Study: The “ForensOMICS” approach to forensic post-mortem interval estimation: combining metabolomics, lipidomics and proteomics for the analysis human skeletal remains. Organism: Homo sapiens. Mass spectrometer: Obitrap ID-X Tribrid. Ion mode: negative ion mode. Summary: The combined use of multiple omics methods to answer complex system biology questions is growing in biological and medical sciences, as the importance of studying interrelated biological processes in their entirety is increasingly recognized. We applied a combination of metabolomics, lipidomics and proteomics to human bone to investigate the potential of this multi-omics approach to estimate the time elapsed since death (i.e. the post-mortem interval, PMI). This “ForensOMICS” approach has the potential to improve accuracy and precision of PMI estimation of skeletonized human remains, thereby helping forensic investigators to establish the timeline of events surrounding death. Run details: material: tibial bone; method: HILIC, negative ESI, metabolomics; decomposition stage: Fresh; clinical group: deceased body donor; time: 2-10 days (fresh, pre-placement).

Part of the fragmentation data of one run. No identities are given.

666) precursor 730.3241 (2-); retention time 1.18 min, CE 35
m/e:
801.7717, 684.4318, 594.3781, 552.3323, 462.2858, 173.4115, 173.4025, 158.9745, 147.3358, 147.3273, 147.3172, 147.3074, 147.2991, 147.2896
norm. int.:
19, 37, 28, 40, 21, 28, 100, 43, 22, 25, 39, 57, 28, 21

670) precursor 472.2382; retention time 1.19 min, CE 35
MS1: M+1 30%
m/e:
431.8286, 358.3954, 354.2584, 329.9431, 262.2725, 250.8926, 111.0034, 104.8909
norm. int.:
100, 78, 82, 91, 95, 84, 81, 92

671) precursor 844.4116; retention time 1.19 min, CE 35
m/e:
549.7418, 521.5306, 359.2521, 240.7491, 228.1016, 195.8630, 189.9647, 156.9288, 135.8386, 120.0480
norm. int.:
84, 98, 100, 77, 80, 77, 73, 63, 64, 63

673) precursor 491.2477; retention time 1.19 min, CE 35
m/e:
331.2655, 310.8138, 258.1516, 158.9746, 119.9210, 115.9200, 100.9330, 75.8946
norm. int.:
10, 7, 8, 78, 7, 56, 100, 7

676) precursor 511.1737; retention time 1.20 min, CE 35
m/e:
465.1683, 463.2326, 457.2218, 426.4115, 333.0715, 315.0611, 275.1873, 238.9309, 228.0149, 205.1325, 158.9746, 146.0662, 102.9562, 100.9331
norm. int.:
88, 29, 27, 37, 95, 44, 27, 71, 31, 28, 51, 27, 100, 27

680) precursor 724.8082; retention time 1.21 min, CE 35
m/e:
561.2967, 402.9105, 259.0793, 258.7983, 235.8568, 198.9923, 189.1898, 112.9855
norm. int.:
89, 87, 91, 85, 82, 78, 84, 100

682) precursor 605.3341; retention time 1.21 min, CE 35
m/e:
593.7856, 263.1446, 158.9745, 137.8924, 122.1621, 115.9199, 100.9330, 97.0478, 78.9117
norm. int.:
17, 15, 100, 15, 16, 67, 92, 16, 17

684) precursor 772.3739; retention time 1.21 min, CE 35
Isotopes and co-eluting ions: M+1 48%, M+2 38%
m/e:
563.9472, 563.8904, 498.3524, 462.2831, 389.9676, 279.0783, 158.9745, 150.9017, 115.9199, 114.8429, 100.9816, 100.9329
norm. int.:
28, 25, 29, 39, 28, 26, 100, 22, 36, 15, 15, 26

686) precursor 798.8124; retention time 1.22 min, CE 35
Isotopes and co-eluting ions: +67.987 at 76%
m/e:
751.4874, 734.8567, 349.1254, 293.0871, 266.9279, 166.1775, 122.1398, 112.9851, 111.8844, 88.0408
norm. int.:
100, 95, 96, 88, 95, 79, 60, 85, 65, 40

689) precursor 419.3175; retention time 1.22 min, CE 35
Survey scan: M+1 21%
m/e:
410.9226, 357.2816, 305.2911, 251.1938, 169.0585, 161.0265, 148.9559, 91.0303, 89.0238, 82.0912
norm. int.:
29, 35, 31, 25, 24, 26, 58, 22, 100, 25

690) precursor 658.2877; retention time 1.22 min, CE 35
m/e:
612.3915, 480.2952, 475.2405, 462.2851, 429.3387, 375.2367, 348.0116, 335.3335, 158.9744, 100.9331
norm. int.:
62, 100, 7, 8, 7, 12, 8, 6, 12, 8

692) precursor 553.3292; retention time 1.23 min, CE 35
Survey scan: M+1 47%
m/e:
482.9052, 467.0642, 433.8666, 386.4357, 371.2528, 342.1161, 210.2475, 208.0218, 158.9744, 130.8650, 100.9332
norm. int.:
43, 52, 52, 39, 40, 40, 35, 41, 57, 42, 100

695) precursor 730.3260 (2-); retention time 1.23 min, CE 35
m/e:
1416.4233, 931.9985, 783.4979, 762.4244, 684.4294, 674.4272, 647.0096, 462.2849, 433.1703, 312.7204, 244.2749, 195.5545, 173.4030, 158.9744
norm. int.:
19, 17, 17, 16, 40, 16, 17, 19, 15, 15, 15, 15, 100, 26

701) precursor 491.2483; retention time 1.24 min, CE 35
m/e:
374.4384, 331.2661, 326.3099, 181.9549, 158.9746, 115.9200, 107.0964, 100.9329
norm. int.:
9, 10, 8, 8, 99, 47, 7, 100

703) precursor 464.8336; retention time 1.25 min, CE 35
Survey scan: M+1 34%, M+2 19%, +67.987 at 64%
m/e:
448.9944, 328.8598, 315.2305, 310.2088, 260.8718, 160.0189, 81.0321, 70.9353
norm. int.:
19, 41, 18, 16, 100, 15, 16, 15

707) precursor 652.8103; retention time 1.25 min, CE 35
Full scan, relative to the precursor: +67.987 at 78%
m/e:
380.8606, 364.9565, 332.6905, 312.8731, 244.8876, 227.1155, 218.9928, 206.0108, 200.1612, 133.9289, 125.1541, 104.8941
norm. int.:
70, 73, 61, 100, 68, 66, 61, 67, 60, 64, 62, 65

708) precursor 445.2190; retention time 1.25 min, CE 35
m/e:
280.3195, 112.9849, 104.9532, 68.9952
norm. int.:
5, 100, 9, 36

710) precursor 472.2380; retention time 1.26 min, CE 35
m/e:
445.3892, 408.2260, 382.0809, 375.1103, 316.2782, 197.2230, 189.1013
norm. int.:
100, 91, 91, 95, 84, 93, 95

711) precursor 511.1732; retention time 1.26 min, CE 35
m/e:
465.1682, 333.0707, 318.7943, 315.0613, 306.9169, 285.7703, 238.9295, 238.8693, 177.1495, 164.0024, 133.0289, 112.9849, 102.9561, 76.9258
norm. int.:
61, 81, 23, 36, 47, 22, 34, 26, 23, 24, 22, 52, 100, 23

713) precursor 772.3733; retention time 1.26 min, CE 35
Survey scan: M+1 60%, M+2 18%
m/e:
339.2522, 243.1961, 195.9189, 158.9743, 135.8580, 126.1208, 115.9198, 100.9329, 99.9984, 90.8645
norm. int.:
38, 31, 31, 100, 29, 26, 42, 47, 23, 16

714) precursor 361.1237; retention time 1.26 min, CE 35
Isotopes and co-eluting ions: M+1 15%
m/e:
280.7284, 173.1495, 82.1048, 61.9878
norm. int.:
6, 6, 6, 100

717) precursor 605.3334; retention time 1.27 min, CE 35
m/e:
408.7045, 405.4996, 346.0998, 201.9147, 201.1413, 193.9728, 193.8960, 158.9745, 115.9200, 100.9329, 91.9124, 82.0616, 79.9710
norm. int.:
23, 19, 21, 20, 20, 19, 21, 70, 52, 100, 22, 20, 21

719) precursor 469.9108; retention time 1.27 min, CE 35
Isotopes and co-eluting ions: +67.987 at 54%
m/e:
455.2728, 425.9012, 380.2156, 241.2428, 187.0675, 183.8403, 129.9750, 120.8586, 67.0803
norm. int.:
30, 25, 29, 25, 25, 30, 100, 22, 27

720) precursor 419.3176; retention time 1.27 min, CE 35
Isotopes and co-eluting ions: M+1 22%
m/e:
175.9078, 171.9959, 148.9557, 89.0238, 74.9527
norm. int.:
46, 47, 52, 100, 44

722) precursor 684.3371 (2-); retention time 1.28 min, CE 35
m/e:
1151.3638, 1122.3553, 600.0990, 585.2560, 507.7502, 506.3207, 173.4093, 173.3999, 147.3366, 147.3292, 147.3194, 147.3093, 147.3006, 147.2911
norm. int.:
22, 26, 23, 22, 22, 46, 100, 45, 23, 28, 43, 73, 35, 37

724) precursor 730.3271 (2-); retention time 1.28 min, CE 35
m/e:
1041.1781, 684.4304, 594.3781, 557.4628, 552.3337, 540.0281, 462.2839, 346.3736, 336.6811, 184.0085, 173.4090, 173.3994, 158.9744, 142.4960
norm. int.:
13, 42, 23, 12, 30, 13, 19, 12, 11, 11, 100, 40, 30, 10

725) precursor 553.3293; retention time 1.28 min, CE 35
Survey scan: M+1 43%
m/e:
354.1568, 339.9346, 269.1211, 168.8467, 100.9333, 95.9961
norm. int.:
72, 81, 80, 82, 100, 63

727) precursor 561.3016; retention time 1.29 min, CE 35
m/e:
515.2134, 312.1001, 296.9117, 267.0175, 238.8933, 112.9849, 112.8991, 108.8774, 106.1071
norm. int.:
58, 55, 49, 55, 46, 100, 44, 45, 46

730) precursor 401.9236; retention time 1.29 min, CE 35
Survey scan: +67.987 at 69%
m/e:
265.8889, 203.1622, 191.0295, 188.1307, 164.0394, 129.9749, 96.0566, 81.9540, 71.8879
norm. int.:
33, 28, 37, 28, 28, 100, 26, 28, 23

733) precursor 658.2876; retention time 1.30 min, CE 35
m/e:
612.3913, 604.2626, 553.8965, 482.7933, 480.2952, 462.2848, 430.8889, 375.2368, 159.8268, 158.9751, 132.0237, 112.9849, 100.9329, 78.9592
norm. int.:
62, 9, 9, 9, 100, 15, 8, 22, 7, 11, 9, 10, 9, 7

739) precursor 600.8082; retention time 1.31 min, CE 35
m/e:
554.3723, 494.3011, 467.8876, 426.1569, 396.8450, 369.0962, 342.0594, 328.8593, 305.7923, 260.8714, 148.9347, 124.0010
norm. int.:
49, 54, 52, 49, 100, 46, 49, 84, 46, 80, 44, 46

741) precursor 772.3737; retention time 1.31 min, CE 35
m/e:
644.7358, 614.1765, 594.3826, 475.4226, 222.0074, 176.0040, 169.7984, 161.0706, 158.9746, 144.0853, 139.0906, 138.8988, 115.9199, 100.9329
norm. int.:
54, 48, 80, 54, 56, 45, 41, 38, 100, 51, 39, 43, 68, 90

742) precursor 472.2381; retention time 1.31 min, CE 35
m/e:
406.9265, 319.9701, 257.7530, 71.9399
norm. int.:
100, 87, 79, 81

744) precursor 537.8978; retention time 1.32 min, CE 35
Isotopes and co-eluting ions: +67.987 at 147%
m/e:
460.1115, 420.4885, 416.4165, 357.1042, 274.1873, 265.8893, 246.9534, 209.8540, 129.9750, 125.8664, 105.1246
norm. int.:
41, 39, 37, 44, 41, 61, 37, 39, 100, 40, 37

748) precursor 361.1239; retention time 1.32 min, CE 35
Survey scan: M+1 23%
m/e:
282.6319, 279.0982, 277.0529, 173.4055, 164.4269, 119.5165, 114.2339, 104.3152, 92.6948, 80.7551, 78.2602, 61.9878
norm. int.:
6, 7, 7, 50, 6, 7, 6, 6, 6, 6, 7, 100

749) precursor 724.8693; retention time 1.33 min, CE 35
m/e:
498.2723, 424.0992, 399.0623, 369.6788, 248.8990, 227.9350, 185.0679, 120.9236, 112.9855, 104.8846
norm. int.:
50, 45, 52, 58, 57, 46, 46, 46, 100, 55

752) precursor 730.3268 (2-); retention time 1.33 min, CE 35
m/e:
1150.7529, 800.4799, 684.4294, 594.3796, 552.3358, 310.2675, 271.3411, 199.8698, 173.4092, 173.3997, 158.9742, 125.8483
norm. int.:
13, 13, 21, 19, 19, 11, 11, 10, 100, 38, 14, 8

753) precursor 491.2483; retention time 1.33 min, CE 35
m/e:
437.4434, 420.4915, 309.1012, 190.9598, 164.1405, 158.9745, 115.9200, 100.9330, 80.0049
norm. int.:
9, 13, 11, 11, 13, 92, 62, 100, 9

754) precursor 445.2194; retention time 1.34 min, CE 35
m/e:
380.9736, 219.1791, 153.9534, 112.9849, 104.9532, 68.9952
norm. int.:
5, 5, 4, 100, 6, 23

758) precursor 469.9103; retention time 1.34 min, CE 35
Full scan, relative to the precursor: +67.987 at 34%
m/e:
368.4530, 352.1016, 129.9750, 112.9848, 87.9883, 80.0182
norm. int.:
23, 28, 100, 25, 24, 30

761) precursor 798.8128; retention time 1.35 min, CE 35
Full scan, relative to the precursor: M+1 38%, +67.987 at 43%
m/e:
425.7407, 322.9025, 246.0907, 126.8540, 89.8849
norm. int.:
60, 100, 60, 44, 35

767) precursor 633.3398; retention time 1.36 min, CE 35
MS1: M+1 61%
m/e:
337.2097, 320.1512, 244.9489, 162.1758, 151.9896, 110.9812, 108.8895, 97.1362
norm. int.:
82, 85, 92, 100, 95, 87, 85, 79

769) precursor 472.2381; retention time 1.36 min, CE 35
m/e:
457.0851, 431.1679, 406.4131, 287.2300, 254.2519, 140.9406, 139.0061, 104.8953, 104.8904
norm. int.:
84, 100, 85, 79, 84, 76, 82, 84, 93

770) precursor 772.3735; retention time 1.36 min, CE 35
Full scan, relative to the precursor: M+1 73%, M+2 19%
m/e:
732.7321, 618.4268, 515.0895, 366.0683, 349.3351, 163.9978, 158.9749, 135.8317, 112.9698, 104.8543, 100.9329
norm. int.:
49, 61, 53, 46, 53, 48, 100, 38, 30, 31, 89

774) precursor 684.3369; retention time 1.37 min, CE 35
m/e:
506.3209, 412.0346, 319.3185, 318.9434, 250.8664, 244.2402, 239.0053, 112.9847, 103.0022, 92.0037
norm. int.:
48, 31, 35, 36, 30, 30, 34, 100, 30, 30

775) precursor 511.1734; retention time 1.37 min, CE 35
m/e:
491.6837, 465.1684, 368.3462, 333.0712, 315.0605, 306.9169, 238.9309, 228.0134, 171.1993, 165.8280, 163.8654, 112.9849, 102.9561, 100.9329
norm. int.:
23, 93, 23, 100, 31, 29, 34, 23, 22, 25, 21, 40, 75, 24

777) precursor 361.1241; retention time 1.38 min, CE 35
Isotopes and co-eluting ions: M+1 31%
m/e:
201.8138, 125.0224, 95.0776, 91.0080, 74.1059, 61.9878
norm. int.:
7, 6, 8, 6, 7, 100

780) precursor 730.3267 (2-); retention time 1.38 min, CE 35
m/e:
964.0248, 834.8003, 785.8461, 684.4312, 612.3859, 594.3774, 552.3342, 515.5519, 250.7743, 210.4143, 173.4123, 173.4029, 158.9747, 143.5936
norm. int.:
11, 10, 10, 30, 9, 15, 18, 11, 11, 9, 22, 100, 23, 7

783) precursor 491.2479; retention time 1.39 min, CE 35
m/e:
192.7772, 158.9745, 139.9168, 115.9199, 112.9799, 105.0762, 100.9330
norm. int.:
8, 95, 9, 56, 8, 8, 100

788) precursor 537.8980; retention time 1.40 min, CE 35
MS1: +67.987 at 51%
m/e:
518.6595, 310.3064, 268.2205, 214.8325, 129.9751, 112.9850, 90.0734
norm. int.:
52, 46, 54, 45, 100, 57, 57

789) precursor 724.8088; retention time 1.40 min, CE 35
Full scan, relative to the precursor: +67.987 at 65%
m/e:
710.3214, 460.9542, 402.4570, 333.9194, 316.9483, 172.9078, 146.0503, 112.9854, 104.8992, 99.9724, 97.8968
norm. int.:
58, 64, 58, 54, 97, 48, 57, 100, 45, 46, 49

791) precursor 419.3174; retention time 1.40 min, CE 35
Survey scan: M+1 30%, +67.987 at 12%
m/e:
357.2812, 334.9247, 295.0305, 284.9295, 163.0488, 148.9558, 104.9531, 104.9454, 104.0000, 89.0237, 76.0502
norm. int.:
23, 17, 16, 15, 15, 18, 17, 16, 15, 100, 15

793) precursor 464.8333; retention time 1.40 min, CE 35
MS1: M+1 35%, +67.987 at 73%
m/e:
447.1495, 342.6853, 328.8590, 317.1730, 260.8717, 227.1357, 178.1585, 156.0461, 146.9228
norm. int.:
18, 20, 57, 18, 100, 17, 18, 18, 20

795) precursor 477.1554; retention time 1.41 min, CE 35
m/e:
477.1562, 363.8826, 262.2685, 225.8564, 223.8662, 191.8901, 168.1078
norm. int.:
100, 16, 15, 15, 19, 17, 16

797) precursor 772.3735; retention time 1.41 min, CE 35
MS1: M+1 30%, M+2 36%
m/e:
583.1544, 413.6536, 302.0319, 287.0734, 223.9256, 203.1812, 178.1686, 158.9746, 151.1922, 100.9328, 86.9352
norm. int.:
46, 42, 39, 43, 34, 38, 38, 100, 36, 38, 20

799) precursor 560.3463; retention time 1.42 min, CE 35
m/e:
539.5448, 491.9236, 250.0354, 222.8967, 199.9338, 112.9849
norm. int.:
59, 54, 56, 52, 50, 100

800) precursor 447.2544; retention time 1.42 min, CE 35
m/e:
442.6674, 427.2569, 390.4771, 320.1311, 269.0323, 242.9428, 174.9551, 146.9606, 112.9849, 79.0079
norm. int.:
8, 10, 10, 9, 10, 24, 100, 16, 52, 9

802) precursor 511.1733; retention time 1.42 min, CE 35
m/e:
465.1679, 404.0139, 333.0717, 306.9157, 306.8569, 287.8797, 238.9314, 237.9518, 155.8715, 112.9848, 104.8999, 102.9561, 90.9921
norm. int.:
92, 15, 100, 20, 14, 12, 24, 13, 12, 26, 13, 50, 12

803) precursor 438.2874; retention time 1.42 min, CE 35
m/e:
422.0394, 380.6850, 296.0190, 69.9874
norm. int.:
91, 92, 100, 84

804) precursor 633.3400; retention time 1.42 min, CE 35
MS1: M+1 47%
m/e:
612.4592, 577.8270, 523.6162, 437.4541, 415.9608, 374.8651, 164.0188, 137.8221, 96.0500
norm. int.:
98, 89, 86, 97, 100, 87, 81, 90, 80

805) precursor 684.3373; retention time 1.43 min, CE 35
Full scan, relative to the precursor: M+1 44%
m/e:
564.1777, 173.4087, 173.3997, 147.3377, 147.3291, 147.3194, 147.3103, 147.3013, 147.2922, 147.2835, 145.2121, 112.9847, 97.7418, 96.3578
norm. int.:
20, 100, 32, 19, 28, 31, 75, 31, 24, 23, 18, 49, 18, 19

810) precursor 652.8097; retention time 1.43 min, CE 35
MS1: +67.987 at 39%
m/e:
568.7671, 527.0220, 406.9737, 403.0739, 312.8740, 218.0244, 165.7952, 138.1206
norm. int.:
60, 66, 61, 54, 100, 67, 51, 52

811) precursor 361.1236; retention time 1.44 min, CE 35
m/e:
342.9299, 270.0484, 259.8257, 168.8692, 127.9328, 104.9329, 92.0940, 61.9878
norm. int.:
9, 11, 10, 11, 9, 11, 9, 100

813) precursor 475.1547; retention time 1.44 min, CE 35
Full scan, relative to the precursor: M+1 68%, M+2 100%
m/e:
475.1548, 416.1133, 312.6637, 221.8662, 169.1414, 108.0246, 90.0311, 70.9148
norm. int.:
100, 18, 15, 24, 16, 15, 15, 16

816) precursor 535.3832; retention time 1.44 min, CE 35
m/e:
330.3183, 277.3461, 242.0498, 228.1860, 158.9744, 115.9201, 100.9330, 89.0238, 80.9461
norm. int.:
24, 29, 27, 27, 56, 42, 70, 100, 28

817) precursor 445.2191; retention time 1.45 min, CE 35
m/e:
112.9849, 68.9952
norm. int.:
100, 32

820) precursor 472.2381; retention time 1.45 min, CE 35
m/e:
237.8379, 212.1950, 197.0064, 153.0933, 92.9809
norm. int.:
99, 99, 94, 88, 100

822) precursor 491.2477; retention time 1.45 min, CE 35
m/e:
179.0008, 158.9745, 115.9199, 100.9329
norm. int.:
9, 69, 59, 100

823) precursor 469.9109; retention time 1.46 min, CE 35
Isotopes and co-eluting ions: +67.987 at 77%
m/e:
401.8994, 334.0703, 310.1908, 276.2010, 221.0146, 212.9850, 209.1550, 129.9752, 127.8721, 95.1265
norm. int.:
47, 64, 44, 52, 51, 48, 41, 100, 51, 47

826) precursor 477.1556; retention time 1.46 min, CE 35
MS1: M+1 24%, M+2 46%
m/e:
477.1556, 223.8669, 130.9924, 127.8915
norm. int.:
100, 17, 13, 13

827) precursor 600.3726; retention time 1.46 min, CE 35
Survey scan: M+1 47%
m/e:
554.3649, 448.6733, 415.3433, 259.9684, 228.1455, 180.1169, 112.9853, 110.0468, 95.1148, 78.0318
norm. int.:
100, 79, 80, 94, 86, 85, 82, 78, 75, 90

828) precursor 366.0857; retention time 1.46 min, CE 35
m/e:
366.0861, 322.0957, 175.1041, 152.1508
norm. int.:
100, 79, 45, 48

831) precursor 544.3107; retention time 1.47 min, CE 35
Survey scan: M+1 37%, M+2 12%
m/e:
499.3078, 481.2975, 463.2848, 392.2339, 272.1382, 259.9147, 232.1904, 219.1221, 204.2293, 184.0428, 87.8868, 78.0827, 74.0349
norm. int.:
100, 72, 7, 7, 6, 5, 5, 5, 6, 6, 5, 5, 5

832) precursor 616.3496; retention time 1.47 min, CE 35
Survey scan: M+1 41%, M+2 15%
m/e:
571.3468, 555.3168, 509.0315, 481.2972, 480.2955, 463.2875, 408.8898, 376.2403, 230.9843, 222.1884, 150.0646, 118.1265, 113.0645, 104.8960
norm. int.:
91, 15, 8, 100, 25, 11, 8, 11, 7, 7, 7, 7, 7, 7

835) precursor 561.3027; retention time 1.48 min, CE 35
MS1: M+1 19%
m/e:
320.8765, 276.2325, 274.2609, 151.9768, 140.1509, 73.9054
norm. int.:
94, 87, 100, 100, 82, 82

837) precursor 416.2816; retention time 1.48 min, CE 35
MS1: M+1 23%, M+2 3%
m/e:
309.3653, 205.2198, 176.9572, 175.0753, 146.8558, 84.0086, 69.9649
norm. int.:
48, 46, 44, 44, 39, 100, 46

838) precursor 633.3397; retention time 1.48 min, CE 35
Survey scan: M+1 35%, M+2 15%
m/e:
290.5557, 281.5658, 226.5572, 211.9583, 204.4276, 202.6306, 192.5335, 191.5433, 184.1017, 173.4041, 171.6454
norm. int.:
9, 10, 11, 10, 10, 9, 10, 10, 10, 100, 9

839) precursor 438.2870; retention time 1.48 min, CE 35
m/e:
393.0983, 377.1953, 254.8108, 235.9152, 228.8947, 139.0434
norm. int.:
88, 72, 97, 81, 100, 88

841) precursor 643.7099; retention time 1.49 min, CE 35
m/e:
643.7097, 297.1031, 209.2070, 185.2025, 104.9219
norm. int.:
100, 37, 34, 34, 34

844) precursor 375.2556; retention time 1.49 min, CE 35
m/e:
333.6754, 231.6536, 220.7330, 173.4552, 173.4115, 173.4022, 148.4727, 122.3574, 107.7005, 107.3805, 102.9562, 102.6831, 90.1356, 80.7260
norm. int.:
17, 13, 13, 13, 58, 100, 16, 14, 12, 14, 40, 12, 13, 12

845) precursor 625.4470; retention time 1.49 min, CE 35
m/e:
579.2556, 546.6455, 447.1573, 353.6718, 330.9444, 315.0606, 293.1745, 248.8285, 236.1041, 221.1535, 157.0270, 154.8467, 97.9919, 97.1105
norm. int.:
33, 22, 49, 23, 26, 45, 83, 28, 47, 100, 29, 26, 24, 23

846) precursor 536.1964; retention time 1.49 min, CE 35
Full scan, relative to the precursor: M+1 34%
m/e:
490.1913, 412.2930, 396.9737, 380.9480, 358.0948, 241.0821, 225.9983, 72.1013
norm. int.:
94, 32, 26, 27, 100, 29, 55, 27

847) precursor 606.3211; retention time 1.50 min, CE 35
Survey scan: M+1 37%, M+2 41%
m/e:
524.0578, 312.1460, 254.7525, 186.0548, 158.9743, 129.9751
norm. int.:
100, 83, 93, 81, 82, 84

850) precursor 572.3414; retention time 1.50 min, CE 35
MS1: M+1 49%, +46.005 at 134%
m/e:
526.3357, 480.2927, 436.1636, 294.3092, 201.8094, 180.8839
norm. int.:
100, 64, 33, 26, 26, 23

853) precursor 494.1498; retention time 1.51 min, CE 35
m/e:
448.2025, 448.1457, 343.2330, 316.0498, 225.9986, 135.1190, 95.9432, 86.0807
norm. int.:
36, 100, 41, 83, 53, 35, 42, 30

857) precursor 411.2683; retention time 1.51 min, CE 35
m/e:
348.1662, 329.0871, 298.8277, 220.0000, 109.1398, 106.9717, 105.9494, 91.9474
norm. int.:
100, 91, 87, 99, 94, 88, 79, 81

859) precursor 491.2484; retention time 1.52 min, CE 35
m/e:
477.4598, 445.3531, 333.6871, 331.2648, 323.6630, 318.6534, 314.2401, 198.8710, 158.9745, 115.9199, 112.9848, 105.0228, 100.9328, 68.9953
norm. int.:
13, 22, 13, 18, 13, 13, 14, 13, 51, 63, 54, 15, 100, 15

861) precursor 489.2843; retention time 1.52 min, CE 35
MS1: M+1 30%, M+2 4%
m/e:
112.9849, 68.9952
norm. int.:
100, 28

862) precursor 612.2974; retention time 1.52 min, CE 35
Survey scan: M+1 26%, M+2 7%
m/e:
589.0780, 238.9682, 193.2398, 116.9221, 113.9476, 112.9848, 78.9682, 78.9110
norm. int.:
9, 6, 7, 8, 6, 100, 6, 6

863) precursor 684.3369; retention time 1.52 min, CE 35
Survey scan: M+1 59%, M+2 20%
m/e:
477.3031, 458.8065, 403.2849, 402.4950, 376.0878, 141.8967, 112.9847, 92.9736
norm. int.:
7, 7, 6, 7, 7, 7, 100, 6

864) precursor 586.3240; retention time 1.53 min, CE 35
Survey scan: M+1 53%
m/e:
520.0972, 516.3722, 515.1887, 444.3009, 433.2043, 234.1899, 104.9299, 97.0783
norm. int.:
87, 87, 100, 87, 90, 95, 98, 83
